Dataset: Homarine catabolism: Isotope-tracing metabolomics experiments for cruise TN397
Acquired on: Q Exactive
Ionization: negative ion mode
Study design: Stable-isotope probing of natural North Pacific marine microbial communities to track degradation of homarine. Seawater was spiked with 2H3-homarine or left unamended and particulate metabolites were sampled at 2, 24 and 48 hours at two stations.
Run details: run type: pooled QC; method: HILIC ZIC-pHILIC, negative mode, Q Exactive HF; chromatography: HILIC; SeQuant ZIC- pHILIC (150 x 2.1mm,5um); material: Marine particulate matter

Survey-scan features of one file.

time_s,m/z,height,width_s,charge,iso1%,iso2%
800,200.0574,5.5e4,15,-,-,-
800,122.0714,4.9e4,12,-,-,-
800,108.0444,4.5e4,24,-,-,-
801,203.0933,5.9e4,66,-,-,-
803,115.0503,4.6e4,68,-,-,-
804,93.0447,4.9e4,43,-,-,-
804,162.0301,4.5e4,8,-,-,-
805,113.0233,5.8e4,19,-,-,-
805,126.0299,4.8e4,21,-,-,-
806,110.0237,7.7e4,72,-,-,-
806,228.0697,5.6e4,45,-,-,-
806,151.0505,5.3e4,59,-,-,-
806,193.0727,5.1e4,5,-,-,-
806,158.0716,4.9e4,25,-,-,-
806,137.0540,4.5e4,8,-,-,-
808,87.0076,1.6e5,38,-,-,-
808,98.0349,1.1e5,64,-,-,-
808,179.0569,5.1e4,30,-,-,-
809,173.0826,1.4e5,17,-,-,-
809,214.0815,9.0e4,13,-,-,-
809,191.0934,8.9e4,5,-,-,-
809,184.0623,8.2e4,19,-,-,-
809,196.0625,7.2e4,55,-,-,-
809,117.0448,5.7e4,11,-,-,-
809,213.0888,5.7e4,17,-,-,-
809,181.0137,5.0e4,6,-,-,-
811,117.0911,5.2e4,12,-,-,-
812,61.0042,8.6e4,46,-,-,-
812,61.0064,4.6e4,8,-,-,-
813,103.0026,4.0e5,11,-,-,-
813,61.1153,2.3e5,22,-,-,-
814,115.0026,1.5e5,17,-,-,-
814,114.0186,1.5e5,99,-,-,-
814,156.9424,5.7e4,19,-,-,-
815,122.0349,5.0e5,24,-,-,-
815,121.0509,4.3e5,42,-,-,-
815,125.0346,1.8e5,84,-,-,-
815,164.0458,1.1e5,40,-,-,-
815,116.0343,5.2e4,23,-,-,-
816,103.0390,5.0e4,37,-,-,-
818,80.0107,5.1e4,6,-,-,-
818,176.0823,4.6e4,8,-,-,-
821,96.0444,4.5e4,12,-,-,-
821,121.0397,2.2e5,52,-,-,-
821,144.0558,1.9e5,32,-,-,-
821,135.0303,9.9e4,44,-,-,-
821,117.0198,7.9e4,18,-,-,-
821,150.9587,5.9e4,31,-,-,-
821,230.1046,5.6e4,15,-,-,-
823,132.0193,5.2e4,16,-,-,-
824,61.0011,4.2e5,19,-,-,-
824,176.0573,4.6e4,19,-,-,-
825,81.0447,5.1e5,95,-,-,-
825,67.0289,1.7e5,89,-,-,-
825,206.9521,1.2e5,57,-,-,-
825,166.0615,9.0e4,7,-,-,-
826,61.2216,5.3e4,6,-,-,-
826,99.0553,4.9e4,9,-,-,-
826,98.9729,4.5e4,6,-,-,-
827,131.0354,5.1e5,60,-,-,-
827,157.0512,3.7e5,40,-,-,-
827,171.0670,3.0e5,73,-,-,-
827,89.0134,1.5e5,36,-,-,-
827,108.0386,1.2e5,26,-,-,-
827,138.0300,8.9e4,61,-,-,-
827,201.0778,8.4e4,7,-,-,-
827,204.0887,5.2e4,20,-,-,-
827,169.0513,5.1e4,28,-,-,-
827,125.0711,5.0e4,20,-,-,-
827,199.0735,4.7e4,10,-,-,-
828,61.0166,5.2e5,12,-,-,-
828,162.0666,2.3e5,65,-,-,-
828,289.0333,1.1e5,19,-,-,-
829,200.0938,7.6e4,22,-,-,-
829,68.0243,5.2e4,11,-,-,-
830,98.0236,2.5e5,82,-,-,-
830,160.0509,1.4e5,23,-,-,-
830,61.0271,8.2e4,32,-,-,-
830,214.0805,6.9e4,9,-,-,-
830,142.0401,6.9e4,35,-,-,-
830,107.0491,5.9e4,18,-,-,-
831,158.0716,5.8e4,43,-,-,-
831,200.0574,5.3e4,18,-,-,-
831,123.0302,4.6e4,6,-,-,-
832,61.1153,2.4e5,10,-,-,-
833,95.0603,5.9e4,44,-,-,-
833,117.0448,5.4e4,52,-,-,-
834,94.0287,1.2e5,45,-,-,-
834,84.0443,5.6e4,55,-,-,-
835,148.9610,2.6e5,105,1,16,16
835,179.0556,2.2e5,7,-,-,-
835,61.0360,1.3e5,8,-,-,-
835,61.0271,9.9e4,27,-,-,-
835,172.9762,7.7e4,88,-,-,-
835,162.0778,7.7e4,69,-,-,-
836,82.9598,6.0e4,58,-,-,-
836,205.1595,5.9e4,16,-,-,-
836,194.9054,5.8e4,17,-,-,-
836,115.0291,5.5e4,57,-,-,-
836,148.0620,5.2e4,52,-,-,-
